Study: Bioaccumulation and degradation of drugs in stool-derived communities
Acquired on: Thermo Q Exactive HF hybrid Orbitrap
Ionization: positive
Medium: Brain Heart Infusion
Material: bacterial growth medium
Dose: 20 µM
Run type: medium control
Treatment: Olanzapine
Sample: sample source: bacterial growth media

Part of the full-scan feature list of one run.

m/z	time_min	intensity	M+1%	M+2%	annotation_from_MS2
144.982	0.34	1.9e8	4	46
214.090	0.34	1.1e8	10	4
141.959	0.34	1.0e8	3	3
113.964	0.34	2.9e7	2	2
114.092	0.34	1.9e7	7	-
103.956	0.34	1.5e7	-	-
97.969	0.34	1.4e7	2	-
121.966	0.34	1.2e7	-	-
105.954	0.34	6.6e6	-	-
116.107	0.34	6.5e6	-	-
139.963	0.34	5.5e6	-	-
123.964	0.34	5.0e6	-	-
287.889	0.34	3.1e7	7	8
159.969	0.34	2.1e7	-	-
305.899	0.34	1.3e7	8	10
102.128	0.34	7.1e6	-	-	C6H16N+
182.985	0.35	1.2e8	4	13
328.916	0.35	2.1e7	10	12
163.133	0.35	8.5e6	9	-
180.990	0.35	7.1e6	7	10
186.981	0.35	6.9e6	5	14
589.397	0.36	1.2e7	39	9	C33H57N4OS2+
138.995	0.36	1.1e7	5	25
139.988	0.36	5.4e6	-	-
385.246	0.37	5.2e7	22	8	C19H37N4S2+
245.074	0.38	1.3e7	14	-	C13H13N2OS+
569.406	0.38	1.2e7	35	-
351.235	0.38	6.4e6	20	-
459.241	0.39	9.0e6	23	8
431.209	0.40	6.5e6	23	-
211.087	0.40	4.9e6	-	-	C13H11N2O+
137.107	0.41	1.8e7	-	-	C8H13N2+
199.113	0.41	1.2e7	-	-
415.212	0.41	1.1e7	26	-
362.290	0.41	8.2e6	-	-
390.322	0.41	7.1e6	-	-
327.253	0.41	5.1e6	-	-
432.238	0.42	2.6e7	26	5
123.092	0.42	2.1e7	6	-	C7H11N2+
149.117	0.42	6.8e6	-	-
109.076	0.42	9.1e7	7	-	C6H9N2+
461.295	0.42	1.6e7	27	-
154.990	0.42	6.0e6	-	-
211.144	0.43	1.2e8	10	1
197.129	0.43	4.6e7	10	-
110.020	0.43	2.9e7	-	-
121.068	0.43	2.3e7	6	5	C5H13OS+
328.916	0.43	2.0e7	10	14
352.096	0.43	1.3e7	15	-
287.889	0.43	1.2e7	8	8
102.128	0.43	9.3e6	6	-	C6H16N+
265.097	0.43	7.3e6	16	-
111.092	0.43	6.9e6	6	-
167.118	0.43	6.6e6	9	-
180.102	0.43	6.6e6	10	-
84.081	0.43	6.0e6	-	-
60.045	0.43	5.7e6	-	-
305.899	0.43	5.7e6	-	-
245.129	0.44	7.2e7	14	1
345.053	0.44	9.6e6	19	-
105.037	0.44	9.6e6	-	-
152.071	0.44	8.5e6	9	-	C8H10NO2+
156.102	0.44	8.3e6	9	-	C8H14NO2+
144.048	0.44	7.4e6	-	-
329.025	0.44	5.2e6	11	-
229.101	0.45	2.5e7	9	-	C10H17N2O2S+
110.060	0.45	1.6e7	-	-	C6H8NO+
165.102	0.45	1.4e7	8	-	C9H13N2O+
153.102	0.45	1.3e7	9	-	C8H13N2O+
114.092	0.45	4.9e6	8	-
142.086	0.46	1.1e7	8	-
338.080	0.46	7.0e6	-	-
139.087	0.47	2.7e7	-	-	C7H11N2O+
144.982	0.47	1.9e7	-	-
96.045	0.47	7.3e6	5	-
74.097	0.49	7.3e6	-	-
98.512	0.49	5.2e6	-	-
241.155	0.51	1.2e7	13	-	C12H21N2O3+
125.071	0.51	5.2e6	-	-	C6H9N2O+
202.144	0.51	7.7e6	12	-	C10H20NO3+
139.087	0.52	3.3e7	8	-	C7H11N2O+
98.512	0.52	6.5e6	-	-
96.045	0.52	5.2e6	-	-
309.087	0.52	5.0e6	19	-
93.037	0.53	2.5e7	4	6
195.113	0.53	1.3e7	10	-	C10H15N2O2+
110.020	0.53	1.1e7	-	-
181.097	0.53	5.1e6	11	-
86.060	0.53	2.3e7	4	-
430.201	0.53	1.3e7	20	4	C19H32N3O6S+
227.139	0.53	8.6e6	10	-	C11H19N2O3+
114.055	0.54	8.3e6	-	-	C5H8NO2+
118.086	0.54	7.4e6	6	-
384.213	0.54	4.9e6	-	-
100.076	0.55	1.0e8	6	-
361.048	0.55	5.2e6	18	-
79.022	0.55	9.5e8	-	-
219.973	0.55	5.4e7	4	4
261.123	0.55	1.3e7	15	-	cyclo(tyrosyl-prolyl), C14H16N2O3 [M+H]+
178.946	0.56	1.8e7	-	-
126.494	0.56	5.3e6	-	-
252.123	0.56	4.8e6	-	-
79.022	0.57	4.3e9	-	-
145.986	0.58	5.0e6	-	-
79.022	0.58	4.9e9	-	-
81.017	0.58	3.0e8	-	-
144.988	0.58	2.5e7	-	-
256.960	0.59	9.1e7	3	7
120.048	0.59	1.0e7	-	-
79.022	0.60	5.5e9	3	6
157.035	0.60	8.6e8	4	9	C4H13O2S2+
158.035	0.60	1.2e7	-	-
80.021	0.61	5.1e7	-	-
254.965	0.61	5.1e6	-	-
63.998	0.62	2.8e7	-	-
79.022	0.62	5.4e9	3	6
61.011	0.63	2.3e7	-	-
123.055	0.63	9.4e7	7	-	Nicotinamide, C6H6N2O [M+H]+
183.113	0.66	7.2e6	15	-	C9H15N2O2+
273.950	0.66	5.3e6	-	-
79.022	0.67	4.2e9	2	-
110.060	0.67	3.4e7	7	-	C6H8NO+
261.123	0.68	2.0e7	-	-	cyclo(tyrosyl-prolyl), C14H16N2O3 [M+H]+
79.022	0.69	2.3e9	-	-
199.108	0.69	8.0e6	7	-
218.139	0.69	6.3e6	-	-	C10H20NO4+
167.082	0.69	5.3e6	-	-	C8H11N2O2+
74.097	0.69	5.9e6	-	-
126.055	0.70	8.7e6	7	-	C6H8NO2+
169.097	0.70	7.2e6	11	-	C8H13N2O2+
86.060	0.71	3.0e7	5	-
155.082	0.71	7.7e6	7	-
79.022	0.72	1.2e9	-	-
146.081	0.72	2.7e7	6	-	C6H12NO3+
193.170	0.75	8.0e6	13	-	C12H21N2+
98.060	0.75	6.3e6	6	-
213.139	0.76	7.3e6	16	-	C14H17N2+
124.087	0.76	5.9e6	-	-	C6H10N3+
140.071	0.77	1.0e7	9	-	C7H10NO2+
141.959	0.77	8.4e6	3	5
169.076	0.77	5.4e6	-	-
179.154	0.77	1.5e7	11	-
314.207	0.77	1.3e7	15	2
80.025	0.77	1.1e7	-	-
102.128	0.77	9.9e6	-	-	C6H16N+
98.060	0.77	7.8e6	5	-
182.129	0.77	7.0e6	-	-
110.020	0.77	5.6e6	-	-
74.097	0.78	5.3e6	-	-
182.985	0.79	3.3e7	5	12
185.097	0.80	4.8e6	11	-
165.139	0.82	2.4e7	11	-	C10H17N2+
79.022	0.83	2.0e8	2	-
191.154	0.83	8.8e6	13	-	C12H19N2+
293.113	0.83	7.1e6	-	-
74.097	0.83	4.9e6	-	-
199.123	0.84	9.4e6	12	-	C13H15N2+
185.092	0.84	7.1e6	-	-
151.123	0.86	2.9e7	-	-	C9H15N2+
157.097	0.86	5.7e6	8	-	C7H13N2O2+
250.116	0.86	5.6e6	10	-
88.112	0.86	5.0e6	-	-
298.097	0.87	8.8e7	12	4	5'-methylthioadenosine, C11H15N5O3S [M+H]+
228.134	0.88	6.1e7	11	1	C10H18N3O3+
211.108	0.88	1.2e7	11	-	C10H15N2O3+
213.123	0.88	5.9e6	11	-	C10H17N2O3+
79.022	0.88	1.0e8	-	-
151.123	0.89	3.2e7	9	-	C9H15N2+
124.087	0.89	7.4e6	-	-	C6H10N3+
88.112	0.90	5.0e6	-	-
243.134	0.92	9.3e6	12	-	C11H19N2O4+
262.119	0.92	6.0e6	-	-	C13H16N3O3+
185.107	0.92	1.0e7	12	-	C12H13N2+
124.087	0.93	6.8e6	-	-	C6H10N3+
61.040	0.94	5.0e6	-	-
183.092	0.95	7.0e6	-	-
186.076	0.95	6.8e6	9	-	C8H12NO4+
220.118	0.96	6.1e7	10	1	C9H18NO5+
242.100	0.96	5.7e6	12	-
225.123	0.98	1.3e7	-	-	C11H17N2O3+
264.132	0.98	1.1e7	-	-
242.150	0.99	6.6e7	9	-
199.108	1.00	3.6e7	9	1	C9H15N2O3+
132.102	1.02	2.2e7	6	-	C6H14NO2+
175.108	1.02	1.2e7	9	2
86.097	1.02	6.9e6	8	-	C5H12N+
329.143	1.02	6.2e6	20	5
88.112	1.02	5.4e6	-	-
255.006	1.02	5.3e6	9	11
74.097	1.02	5.2e6	-	-
411.260	1.03	2.4e7	20	3	C20H35N4O5+
185.092	1.03	1.4e7	9	-	C8H13N2O3+
330.202	1.03	1.4e7	13	2	C15H28N3O5+
427.255	1.03	9.8e6	24	3	C20H35N4O6+
276.134	1.03	8.2e6	17	-	C14H18N3O3+
215.139	1.03	5.1e6	-	-
214.119	1.04	1.3e7	9	-	C9H16N3O3+
124.039	1.04	3.7e7	6	-	C6H6NO2+
102.128	1.05	1.0e7	-	-	C6H16N+
79.022	1.06	6.0e7	-	-
246.091	1.06	5.1e6	-	-	C9H16N3O3S+
227.103	1.07	4.4e7	10	1
140.082	1.08	9.0e6	6	-	C6H10N3O+
124.087	1.08	8.0e6	-	-	C6H10N3+
150.078	1.08	7.0e6	8	-
209.092	1.09	8.8e6	10	-	C10H13N2O3+
195.149	1.11	5.2e6	-	-	C11H19N2O+
79.022	1.12	5.3e7	-	-
229.118	1.13	5.2e6	-	-	C10H17N2O4+
137.107	1.13	2.9e7	-	-	C8H13N2+
170.081	1.13	2.2e7	9	2	C8H12NO3+
178.134	1.13	1.1e7	10	-	C10H16N3+
171.076	1.13	6.5e6	8	-
212.103	1.15	6.9e7	10	-	C9H14N3O3+
195.077	1.15	2.6e7	9	-
226.119	1.15	1.7e7	13	-	C10H16N3O3+
245.096	1.17	5.8e7	10	4	C10H17N2O3S+
137.107	1.17	3.5e7	9	-	C8H13N2+
184.108	1.17	1.0e7	-	-	C8H14N3O2+
181.097	1.18	7.7e6	-	-	C9H13N2O2+
88.112	1.21	6.2e6	6	-
79.022	1.22	4.0e7	-	-
149.107	1.22	7.7e6	11	-	C9H13N2+
228.134	1.24	8.0e6	9	-	C10H18N3O3+
276.134	1.25	4.1e7	15	1	C14H18N3O3+
259.108	1.25	5.0e6	11	-
86.060	1.28	1.0e7	6	-	C4H8NO+
147.076	1.28	9.8e6	5	-
79.022	1.28	4.1e7	-	-
206.102	1.29	1.5e7	9	-	C8H16NO5+
183.113	1.31	7.4e6	10	-
74.097	1.31	4.7e6	-	-
123.092	1.35	3.0e7	8	-	C7H11N2+
167.118	1.35	5.3e6	-	-	C9H15N2O+
118.086	1.36	7.3e6	-	-
227.103	1.38	2.3e7	10	1
198.185	1.38	8.5e6	-	-
196.170	1.39	2.0e7	12	-	C12H22NO+
135.092	1.39	8.5e6	8	-
118.086	1.39	7.3e6	-	-
427.255	1.39	7.1e6	21	4	C20H35N4O6+
234.085	1.41	5.4e6	11	3
118.086	1.43	6.5e6	-	-
74.097	1.43	5.2e6	-	-
212.103	1.44	6.6e7	10	1	C9H14N3O3+
158.081	1.44	3.3e7	8	-	C7H12NO3+
195.076	1.45	5.0e6	10	-	C9H11N2O3+
79.022	1.49	2.5e7	-	-
184.064	1.53	3.2e7	5	4	C5H14NO4S+
245.095	1.55	3.5e7	10	5	C10H17N2O3S+
124.087	1.55	1.2e7	7	-	C6H10N3+
136.062	1.55	9.8e6	-	-	C5H6N5+
88.112	1.56	1.3e7	6	-	C5H14N+
226.119	1.56	1.3e7	11	1	C10H16N3O3+
109.076	1.58	2.0e7	7	-	C6H9N2+
122.097	1.58	1.3e7	-	-	C8H12N+
137.065	1.58	1.2e7	-	-
328.187	1.61	9.0e6	15	-	C15H26N3O5+
137.059	1.62	6.4e6	-	-
132.102	1.63	7.2e6	-	-
136.062	1.63	3.8e8	5	-	C5H6N5+
243.134	1.63	6.0e7	12	1
378.188	1.63	1.0e7	15	-
485.261	1.63	9.2e6	26	6
153.102	1.63	7.4e6	-	-	C8H13N2O+
79.022	1.64	2.9e7	-	-
105.070	1.64	2.7e7	8	-	C8H9+
194.165	1.64	7.1e6	13	-	C11H20N3+
122.097	1.65	2.1e7	-	-	C8H12N+
219.080	1.66	1.3e7	8	5	C8H15N2O3S+
206.102	1.66	8.1e6	-	-	C8H16NO5+
272.100	1.67	1.2e7	12	-
137.046	1.69	1.7e8	5	-
164.082	1.70	2.0e7	10	-	C8H10N3O+
404.142	1.70	2.9e7	18	-
183.076	1.71	5.9e6	-	-
67.025	1.71	5.3e6	-	-
313.148	1.72	2.1e9	18	4	C17H21N4S+
268.104	1.72	5.0e8	10	1
78.286	1.72	2.4e7	-	-
78.287	1.72	1.6e7	-	-
250.105	1.72	1.1e7	10	-
200.103	1.72	8.9e6	9	-	C8H14N3O3+
74.097	1.72	5.4e6	-	-
269.101	1.72	5.1e6	-	-
157.078	1.72	4.1e7	15	-
381.163	1.73	4.8e6	-	-
114.066	1.76	1.3e9	0	-	C4H8N3O+
227.125	1.76	3.0e8	9	-	C8H15N6O2+
115.070	1.76	5.8e7	2	-
79.022	1.76	1.9e7	-	-
95.061	1.76	1.6e7	6	-
129.102	1.76	1.4e7	8	-	C6H13N2O+
115.063	1.76	1.3e7	-	-
117.085	1.76	7.6e6	-	-
99.092	1.76	6.9e6	-	-	C5H11N2+
228.122	1.76	5.6e6	-	-
84.081	1.76	9.3e6	-	-	C5H10N+
172.119	1.76	6.8e6	11	-	C6H14N5O+
60.045	1.76	5.4e6	-	-
86.097	1.77	1.1e7	5	-	C5H12N+
102.128	1.78	1.6e7	-	-	C6H16N+
104.126	1.78	8.0e6	-	-
104.087	1.78	6.0e6	-	-
104.100	1.78	5.0e6	-	-
104.107	1.81	2.6e9	0	-	C5H14NO [M]+
105.111	1.81	1.5e8	2	-
113.164	1.81	1.8e7	5	-
167.093	1.81	1.0e7	11	-
104.405	1.81	5.0e6	-	-
103.810	1.81	4.8e6	-	-
167.118	1.81	4.8e6	13	-
84.081	1.84	5.8e6	-	-	C5H10N+
139.087	1.85	4.8e6	-	-	C7H11N2O+
124.087	1.85	1.3e7	7	-	C6H10N3+
409.245	1.85	5.7e6	23	-	C20H33N4O5+
140.082	1.86	8.2e6	6	-
79.022	1.87	1.5e7	-	-
88.112	1.87	9.7e6	6	-
211.119	1.87	6.8e6	11	-	C9H15N4O2+
194.165	1.88	1.9e7	13	-	C11H20N3+
124.087	1.89	1.3e7	-	-	C6H10N3+
602.265	1.89	6.1e6	32	9	C29H40N5O7S+
166.072	1.90	1.5e7	6	-
79.022	1.90	1.5e7	-	-
277.118	1.90	1.3e7	16	-
358.270	1.90	8.7e6	19	3
340.187	1.90	5.6e6	17	-
88.076	1.90	5.1e6	4	-
85.133	1.90	1.8e7	5	-
154.072	1.90	1.4e7	5	-	C5H7N5O [M+H]+
292.129	1.90	1.1e7	16	-	C14H18N3O4+
314.171	1.90	7.2e6	15	-	C14H24N3O5+
259.155	1.90	5.3e6	16	-
156.113	1.91	6.4e6	7	-	C7H14N3O+
273.160	1.92	4.8e6	21	-	C16H21N2O2+
229.118	1.92	8.1e7	10	1	C10H17N2O4+
279.170	1.92	1.8e7	17	2
457.230	1.93	1.6e7	20	4	C20H33N4O8+
174.113	1.93	8.9e6	7	-	C8H16NO3+
121.065	1.94	8.5e6	8	-	C8H9O+
316.129	1.95	2.0e7	-	-
376.223	1.95	1.3e7	20	2
183.113	1.96	1.2e7	9	-
130.098	1.97	1.0e8	-	-	C5H12N3O+
255.170	1.97	1.3e7	12	-	C13H23N2O3+
112.087	1.97	9.7e6	-	-
209.129	1.97	9.3e6	12	-	C11H17N2O2+
70.066	1.97	9.1e6	-	-
126.066	1.97	5.2e6	5	-
74.072	1.98	3.4e7	2	-
194.165	1.98	1.4e7	11	-	C11H20N3+
90.092	1.98	4.9e6	4	-
251.150	1.99	2.7e8	13	1
130.098	1.99	2.4e8	0	-	C5H12N3O+
112.087	1.99	2.5e7	5	-
70.066	1.99	2.5e7	4	-
131.101	1.99	1.4e7	-	-
344.255	1.99	1.2e7	18	-
289.155	1.99	8.4e6	17	-
211.144	2.00	7.4e6	10	-
746.419	2.00	4.8e6	43	10
496.277	2.01	4.2e7	26	4	C23H38N5O7+
127.123	2.01	1.6e7	8	-
84.081	2.01	7.1e6	7	-	C5H10N+
139.087	2.01	5.2e6	8	-	C7H11N2O+
237.123	2.01	5.2e6	11	-	C12H17N2O3+
308.172	2.02	2.0e7	13	1
317.134	2.02	8.6e6	14	-	C13H21N2O7+
245.186	2.03	1.5e8	13	1	C12H25N2O3+
112.051	2.03	5.0e7	5	-
342.239	2.03	1.1e7	19	-	diprotin A, C17H31N3O4 [M+H]+
180.150	2.03	7.2e6	14	-	C10H18N3+
356.229	2.03	5.9e6	15	-
74.061	2.03	3.2e7	4	-
473.276	2.03	2.9e7	26	5	C25H37N4O5+
79.022	2.04	1.1e7	-	-
889.482	2.05	1.3e7	53	15
285.135	2.05	2.3e7	16	-
265.155	2.05	7.9e6	15	-
318.218	2.05	6.6e6	18	-
237.135	2.06	8.0e6	-	-	C11H17N4O2+
308.172	2.07	1.2e7	13	-
242.114	2.07	7.2e6	10	-	C10H16N3O4+
269.107	2.08	1.5e7	12	4	C11H17N4O2S+
279.170	2.09	2.4e7	15	1
261.090	2.09	1.4e7	11	4	C10H17N2O4S+
330.239	2.09	7.5e6	17	-
329.143	2.10	6.9e6	17	-
318.181	2.10	5.3e6	18	-
505.302	2.10	1.1e7	30	5
427.292	2.11	2.7e7	22	3	C21H39N4O5+
661.403	2.11	8.1e6	36	11	C32H53N8O7+
137.046	2.11	7.8e6	8	-
263.142	2.11	7.3e6	12	-	C11H23N2O3S+
241.155	2.11	6.2e6	15	-	C12H21N2O3+
230.113	2.11	5.8e6	-	-
235.119	2.12	1.4e9	12	1
160.133	2.12	2.1e7	7	-	C8H18NO2+
236.116	2.12	1.7e7	-	-
